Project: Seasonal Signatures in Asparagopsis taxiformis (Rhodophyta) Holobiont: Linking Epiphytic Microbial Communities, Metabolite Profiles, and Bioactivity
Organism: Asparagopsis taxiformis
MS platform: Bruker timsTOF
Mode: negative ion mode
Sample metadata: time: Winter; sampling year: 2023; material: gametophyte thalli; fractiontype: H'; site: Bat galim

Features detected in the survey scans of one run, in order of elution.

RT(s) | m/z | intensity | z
514 | 649.3815 | 5.9e3 | -
514 | 585.4386 | 5.7e3 | -
516 | 448.8912 | 3.8e4 | 1
516 | 509.3299 | 7.3e3 | 1
516 | 291.2338 | 5.8e3 | -
517 | 686.4315 | 5.7e3 | 1
521 | 477.3049 | 3.4e5 | 1
521 | 329.2492 | 1.4e5 | 1
521 | 484.3063 | 6.9e3 | -
521 | 700.4471 | 6.7e3 | 1
522 | 465.3049 | 2.1e5 | 1
524 | 855.4946 | 1.1e4 | 1
525 | 267.2335 | 9.7e4 | 1
525 | 305.1981 | 4.5e4 | 1
526 | 352.3226 | 1.4e4 | -
526 | 412.3436 | 1.3e4 | -
526 | 669.4593 | 7.3e3 | 1
526 | 398.3282 | 5.2e3 | -
528 | 355.0573 | 7.4e4 | 1
528 | 351.2914 | 1.0e4 | -
528 | 534.3037 | 5.8e3 | -
528 | 403.2888 | 5.7e3 | -
530 | 672.4888 | 1.2e4 | 1
530 | 379.0708 | 1.0e4 | -
530 | 451.3253 | 6.4e3 | -
531 | 305.2493 | 4.3e5 | 1
531 | 479.3205 | 3.0e5 | 1
531 | 678.9798 | 2.3e4 | -
531 | 317.2492 | 1.8e4 | -
533 | 701.4127 | 1.9e4 | 1
533 | 687.3966 | 8.6e3 | -
533 | 641.3916 | 8.4e3 | 1
535 | 491.3207 | 3.0e5 | 1
535 | 427.0571 | 8.5e4 | 1
535 | 455.3538 | 1.6e4 | 1
537 | 785.4525 | 6.6e4 | 1
537 | 590.4469 | 2.3e4 | -
537 | 686.5045 | 1.5e4 | 1
537 | 715.4283 | 1.0e4 | -
537 | 355.2649 | 6.1e3 | -
539 | 255.2335 | 1.6e7 | 1
539 | 585.5292 | 7.7e4 | 1
539 | 255.7124 | 4.0e4 | -
539 | 255.4701 | 3.0e4 | -
539 | 255.4584 | 2.8e4 | 3
539 | 255.6889 | 2.6e4 | -
539 | 533.4559 | 2.5e4 | -
539 | 443.2430 | 2.5e4 | 1
539 | 255.7024 | 2.4e4 | -
539 | 255.4971 | 2.2e4 | -
539 | 293.2493 | 1.8e4 | 1
539 | 549.3843 | 1.8e4 | 1
539 | 255.6034 | 1.6e4 | -
539 | 255.5704 | 1.6e4 | -
539 | 255.5107 | 1.6e4 | -
539 | 255.5514 | 1.5e4 | -
539 | 255.6579 | 1.3e4 | -
539 | 255.6732 | 1.3e4 | -
539 | 323.2214 | 1.1e4 | -
539 | 663.5060 | 1.1e4 | 1
539 | 561.4382 | 1.1e4 | 1
539 | 255.7535 | 9.7e3 | -
539 | 255.8134 | 9.5e3 | -
539 | 729.6264 | 8.9e3 | 1
539 | 337.2368 | 8.9e3 | -
539 | 345.0730 | 7.6e3 | -
539 | 676.2710 | 6.2e3 | 1
539 | 295.2266 | 5.8e3 | -
541 | 493.3364 | 4.0e5 | 1
541 | 690.2847 | 1.4e4 | 1
541 | 465.3418 | 1.4e4 | 1
541 | 761.4525 | 1.3e4 | 1
543 | 811.4682 | 1.5e4 | 1
544 | 355.3226 | 1.2e5 | 1
544 | 658.2789 | 5.9e3 | 1
546 | 408.2684 | 2.1e4 | -
548 | 331.2651 | 4.0e4 | 1
548 | 651.4485 | 3.7e4 | 1
548 | 563.3993 | 2.3e4 | 1
548 | 637.4332 | 1.7e4 | 1
548 | 616.4267 | 1.3e4 | 1
550 | 281.2493 | 6.7e6 | 1
550 | 611.5449 | 5.7e4 | 1
550 | 405.2230 | 4.9e4 | 1
550 | 331.0572 | 1.7e4 | -
550 | 604.4624 | 1.6e4 | -
550 | 787.4677 | 1.4e4 | 1
550 | 357.0727 | 1.0e4 | 1
550 | 281.4982 | 7.9e3 | -
550 | 281.7522 | 7.5e3 | -
550 | 281.4898 | 7.5e3 | -
550 | 755.6427 | 7.4e3 | 1
550 | 689.5215 | 6.2e3 | 1
550 | 587.4547 | 5.8e3 | -
552 | 737.4527 | 5.8e4 | 1
552 | 604.4265 | 5.1e4 | 1
552 | 479.3571 | 1.6e4 | 1
552 | 459.2756 | 1.1e4 | -
552 | 349.2369 | 8.6e3 | -
552 | 281.6386 | 5.4e3 | -
554 | 618.4417 | 2.0e4 | 1
554 | 461.3643 | 1.8e4 | -
554 | 594.4205 | 1.5e4 | 1
554 | 409.2657 | 7.4e3 | -
554 | 453.3240 | 5.3e3 | -
556 | 695.3130 | 3.8e4 | 1
556 | 681.2976 | 2.1e4 | 1
556 | 649.4323 | 1.6e4 | 1
556 | 295.2649 | 1.2e4 | 1
556 | 569.2262 | 9.0e3 | 1
556 | 635.4173 | 7.6e3 | -
556 | 616.4624 | 5.6e3 | -
558 | 686.3096 | 6.5e4 | 1
558 | 763.4683 | 6.0e4 | 1
558 | 700.3254 | 3.3e4 | 1
558 | 813.4838 | 2.5e4 | 1
558 | 499.3652 | 5.5e3 | -
559 | 596.4367 | 1.1e5 | 1
559 | 407.2661 | 6.9e4 | -
559 | 633.4781 | 4.5e4 | 1
559 | 606.4420 | 2.3e4 | 1
559 | 467.2876 | 2.2e4 | 1
559 | 654.4786 | 1.7e4 | 1
559 | 686.5048 | 1.7e4 | 1
559 | 415.3075 | 1.5e4 | 1
559 | 823.5224 | 8.9e3 | 1
559 | 574.4517 | 7.3e3 | -
559 | 577.4157 | 7.1e3 | -
561 | 789.4842 | 3.7e4 | 1
561 | 589.4161 | 1.5e4 | -
561 | 659.4939 | 1.2e4 | -
561 | 493.3732 | 1.1e4 | 1
561 | 357.2808 | 6.4e3 | -
561 | 401.2924 | 5.2e3 | -
563 | 307.2651 | 4.9e5 | 1
563 | 637.5601 | 6.8e3 | -
565 | 839.4995 | 3.2e5 | 1
565 | 843.4939 | 6.4e3 | 1
567 | 535.3838 | 1.8e4 | 1
567 | 573.4207 | 9.2e3 | -
567 | 700.5206 | 8.3e3 | -
567 | 586.4526 | 5.7e3 | -
569 | 269.2493 | 4.5e5 | 1
569 | 589.3945 | 2.2e4 | -
569 | 642.4422 | 1.1e4 | -
569 | 561.4196 | 1.1e4 | -
569 | 599.5449 | 1.1e4 | 1
569 | 815.4993 | 8.0e3 | 1
569 | 583.2418 | 7.8e3 | 1
571 | 610.4520 | 3.6e4 | 1
571 | 598.4514 | 2.8e4 | 1
571 | 453.2718 | 2.1e4 | 1
571 | 547.4051 | 2.0e4 | -
571 | 559.4050 | 1.1e4 | -
571 | 392.3171 | 7.3e3 | -
571 | 507.3882 | 5.4e3 | 1
572 | 591.4309 | 1.6e4 | 1
574 | 765.4840 | 4.3e5 | 1
574 | 242.1769 | 3.0e4 | 1
574 | 807.5266 | 9.7e3 | 1
574 | 853.5301 | 8.9e3 | 1
574 | 867.5476 | 8.2e3 | 1
576 | 603.4105 | 6.7e4 | 1
576 | 612.4681 | 4.0e4 | 1
576 | 658.2787 | 2.4e4 | 1
576 | 633.4210 | 1.4e4 | -
576 | 672.2940 | 9.5e3 | 1
576 | 447.1202 | 8.7e3 | -
576 | 614.4485 | 8.0e3 | -
576 | 785.5065 | 6.6e3 | -
576 | 470.9699 | 5.3e3 | -
578 | 295.2651 | 1.8e5 | 1
578 | 791.4996 | 1.6e5 | 1
578 | 575.4154 | 6.8e4 | 1
578 | 841.5134 | 1.9e4 | 1
578 | 333.2809 | 1.2e4 | -
580 | 624.4679 | 9.9e4 | 1
580 | 573.4205 | 2.7e4 | 1
580 | 600.4678 | 2.5e4 | 1
580 | 601.4156 | 1.2e4 | -
580 | 395.3174 | 1.1e4 | -
580 | 897.5382 | 7.6e3 | 1
580 | 883.5233 | 6.4e3 | 1
580 | 651.3872 | 6.3e3 | -
580 | 602.4490 | 5.3e3 | -
582 | 617.4259 | 4.9e4 | 1
582 | 561.4205 | 2.1e4 | 1
582 | 157.1238 | 1.7e4 | -
582 | 654.4769 | 6.1e3 | -
584 | 647.4364 | 2.7e4 | -
584 | 775.4650 | 2.1e4 | 1
584 | 761.4494 | 1.6e4 | 1
586 | 695.4128 | 8.8e3 | -
587 | 638.4834 | 1.1e5 | 1
587 | 616.4634 | 1.2e4 | -
587 | 369.3015 | 7.6e3 | -
589 | 661.4516 | 8.0e4 | 1
589 | 614.4834 | 6.8e3 | -
591 | 575.4358 | 6.2e4 | 1
591 | 796.4058 | 1.1e4 | -
591 | 482.9688 | 6.2e3 | -
593 | 339.3277 | 5.8e3 | -
593 | 587.4367 | 5.6e3 | 1
595 | 658.2785 | 4.1e4 | 1
595 | 672.2944 | 1.6e4 | 1
595 | 391.0221 | 6.0e3 | -
597 | 283.2650 | 3.4e6 | 1
597 | 686.3098 | 2.4e5 | 1
597 | 700.3254 | 8.1e4 | 1
597 | 613.5609 | 6.5e4 | 1
597 | 312.2917 | 2.1e4 | -
597 | 516.2891 | 1.4e4 | 1
597 | 640.3041 | 1.2e4 | 1
597 | 297.2807 | 1.0e4 | -
597 | 757.6572 | 8.3e3 | 1
597 | 476.2769 | 6.9e3 | 1
597 | 676.2798 | 6.3e3 | 1
597 | 496.2836 | 5.5e3 | 1
598 | 793.5152 | 6.3e4 | 1
598 | 801.4805 | 1.0e4 | 1
598 | 787.4651 | 8.1e3 | 1
600 | 656.4942 | 2.5e4 | 1
602 | 480.9542 | 6.3e4 | 1
602 | 383.3539 | 2.7e4 | 1
602 | 682.5101 | 2.4e4 | 1
602 | 629.4472 | 1.3e4 | -
602 | 619.4223 | 1.1e4 | 1
602 | 605.4071 | 7.7e3 | -
602 | 383.3175 | 7.6e3 | -
604 | 309.2806 | 5.1e5 | 1
604 | 777.4804 | 6.8e4 | 1
604 | 763.4651 | 5.6e4 | 1
604 | 639.5761 | 1.3e4 | 1
604 | 589.4532 | 8.0e3 | 1
606 | 827.4959 | 3.1e5 | 1
606 | 813.4803 | 2.5e5 | 1
606 | 767.4747 | 2.4e4 | 1
606 | 803.4515 | 2.0e4 | 1
606 | 451.2937 | 1.4e4 | 1
606 | 509.2623 | 5.6e3 | 1
608 | 607.4221 | 8.2e3 | -
608 | 405.2869 | 6.1e3 | -
610 | 545.4584 | 7.5e3 | -
610 | 867.5471 | 6.1e3 | 1
610 | 853.5309 | 6.0e3 | 1
610 | 807.5266 | 5.6e3 | 1
611 | 507.4055 | 1.9e4 | 1
611 | 575.4725 | 9.4e3 | -
611 | 493.3904 | 8.8e3 | -
613 | 421.8326 | 9.3e3 | -
613 | 631.4623 | 5.6e3 | 1
615 | 720.2952 | 7.6e3 | 1
616 | 515.4146 | 2.7e4 | 1
616 | 335.2965 | 2.5e4 | 1
616 | 670.5101 | 1.6e4 | 1
616 | 696.5256 | 5.4e3 | 1
620 | 311.2963 | 1.6e5 | -
620 | 803.4959 | 2.8e4 | 1
620 | 789.4801 | 2.8e4 | 1
620 | 434.8407 | 1.0e4 | 2
620 | 779.4518 | 5.9e3 | 1
622 | 423.4218 | 6.6e3 | -
624 | 389.3100 | 1.3e5 | 1
624 | 367.3587 | 1.2e4 | 1
626 | 657.4776 | 1.6e4 | 1
626 | 683.4945 | 1.2e4 | 1
628 | 375.2943 | 9.2e4 | 1
628 | 323.2964 | 4.2e4 | 1
628 | 607.4226 | 3.1e4 | 1
628 | 621.4381 | 2.7e4 | 1
629 | 519.3915 | 4.5e5 | 1
629 | 829.5117 | 2.8e5 | 1
629 | 815.4960 | 2.6e5 | 1
629 | 687.5795 | 1.5e5 | -
629 | 686.3098 | 1.3e5 | 1
629 | 617.4833 | 9.8e4 | 1
629 | 297.2808 | 7.7e4 | 1
629 | 765.4808 | 7.0e4 | 1
629 | 779.4962 | 6.9e4 | 1
629 | 449.2952 | 5.8e4 | 1
629 | 700.3253 | 4.3e4 | 1
629 | 579.3585 | 3.6e4 | 1
629 | 805.4671 | 3.1e4 | 1
629 | 769.4901 | 2.2e4 | 1
629 | 831.6761 | 1.2e4 | 1
629 | 663.4887 | 9.1e3 | 1
629 | 547.4229 | 8.3e3 | 1
629 | 719.4750 | 8.0e3 | -
629 | 549.3846 | 5.7e3 | -
629 | 723.4553 | 5.6e3 | -
631 | 739.4657 | 8.8e3 | -
631 | 753.4813 | 7.7e3 | -
633 | 687.4893 | 2.1e4 | 1
633 | 671.4939 | 1.8e4 | -
633 | 672.4982 | 1.6e4 | -
633 | 645.4789 | 1.5e4 | 1
633 | 615.4646 | 1.4e4 | 1
633 | 682.5268 | 9.6e3 | 1
633 | 636.5224 | 8.4e3 | 1
633 | 696.5427 | 6.6e3 | 1
633 | 821.5586 | 6.5e3 | 1
635 | 329.2890 | 8.6e4 | 1
635 | 619.4225 | 1.3e4 | 1
635 | 216.8334 | 9.7e3 | -
635 | 755.4512 | 9.6e3 | 1
635 | 633.4388 | 9.4e3 | -
637 | 837.5378 | 2.1e4 | 1
637 | 851.5531 | 1.4e4 | 1
637 | 668.3195 | 1.4e4 | 1
637 | 218.8314 | 6.0e3 | -
637 | 682.3350 | 5.9e3 | 1
639 | 791.5312 | 1.2e4 | 1
639 | 715.6105 | 8.4e3 | -
641 | 365.2857 | 1.8e5 | 1
641 | 841.5117 | 1.3e5 | 1
641 | 855.5272 | 1.1e5 | 1
641 | 688.5822 | 7.6e4 | 1
641 | 411.2911 | 4.0e4 | 1
641 | 791.4963 | 2.3e4 | 1
641 | 831.4829 | 2.1e4 | 1
641 | 805.5115 | 2.1e4 | 1
641 | 425.3069 | 1.1e4 | 1
641 | 795.5057 | 1.0e4 | 1
641 | 435.8490 | 1.0e4 | 2
641 | 659.4927 | 9.4e3 | 1
641 | 720.2962 | 6.5e3 | 1
641 | 858.5655 | 6.2e3 | -
643 | 112.9858 | 2.7e4 | -
643 | 759.5610 | 1.5e4 | 1
643 | 431.3172 | 7.4e3 | -
645 | 785.6707 | 2.6e4 | 1
645 | 326.2707 | 9.6e3 | 1
645 | 543.4453 | 6.3e3 | -
646 | 654.3032 | 3.3e4 | -
646 | 475.3868 | 2.4e4 | -
646 | 116.9287 | 1.3e4 | -
646 | 395.3899 | 1.2e4 | 1
650 | 713.4387 | 1.6e4 | 1
650 | 397.3329 | 1.1e4 | -
652 | 336.3278 | 1.3e5 | 1
652 | 239.0782 | 2.8e4 | -
652 | 773.5764 | 1.6e4 | 1
652 | 396.3488 | 1.6e4 | -
652 | 706.5463 | 1.5e4 | 1
652 | 382.3335 | 5.8e3 | -
654 | 621.4381 | 6.3e5 | 1
654 | 635.4536 | 4.2e5 | 1
654 | 611.4090 | 1.1e5 | 1
654 | 702.5976 | 3.4e4 | 1
654 | 575.4323 | 3.2e4 | 1
654 | 641.5742 | 2.4e4 | 1
654 | 787.6732 | 7.7e3 | -
654 | 726.6261 | 7.2e3 | 1
654 | 597.3693 | 6.6e3 | 1
654 | 681.4130 | 6.6e3 | 1
654 | 875.5926 | 6.1e3 | -
656 | 484.3065 | 2.0e4 | 1
656 | 807.4824 | 1.8e4 | 1
656 | 655.3071 | 9.1e3 | -
656 | 771.5055 | 7.7e3 | 1
658 | 867.5273 | 3.4e5 | 1
658 | 881.5429 | 2.7e5 | 1
658 | 533.4070 | 1.3e5 | 1
658 | 817.5115 | 1.0e5 | 1
658 | 831.5269 | 7.9e4 | 1
658 | 857.4986 | 5.2e4 | 1
658 | 821.5225 | 2.2e4 | 1
658 | 551.3637 | 1.9e4 | 1
658 | 593.3752 | 1.8e4 | 1
658 | 462.3597 | 1.5e4 | 1
658 | 365.1649 | 1.4e4 | 1
658 | 843.5479 | 1.0e4 | 1
658 | 857.5634 | 7.3e3 | 1
659 | 718.3157 | 7.2e5 | 1
659 | 704.3002 | 7.0e5 | 1
659 | 473.3859 | 2.1e5 | 1
659 | 312.2920 | 1.8e5 | 1
659 | 701.5950 | 6.7e4 | -
659 | 533.3530 | 4.6e4 | 1
659 | 423.0280 | 3.4e4 | 1
659 | 409.0123 | 1.5e4 | 1
659 | 598.2762 | 9.9e3 | 1
659 | 677.4502 | 7.7e3 | 1
659 | 476.3874 | 6.5e3 | -
661 | 509.3626 | 1.1e5 | 1
661 | 694.2715 | 9.0e4 | 1
661 | 677.5505 | 5.1e4 | 1
661 | 587.3403 | 2.4e4 | 1
661 | 653.4599 | 1.5e4 | 1
661 | 443.2432 | 1.0e4 | -
661 | 680.6208 | 7.8e3 | -
661 | 611.3306 | 7.0e3 | 1
661 | 716.6051 | 6.9e3 | 1
661 | 704.5964 | 6.2e3 | -
661 | 821.6470 | 5.7e3 | 1
661 | 705.5809 | 5.5e3 | 1
661 | 850.5075 | 5.5e3 | 1
663 | 741.4806 | 2.9e4 | 1
663 | 755.4960 | 2.0e4 | 1
663 | 380.7148 | 2.0e4 | -
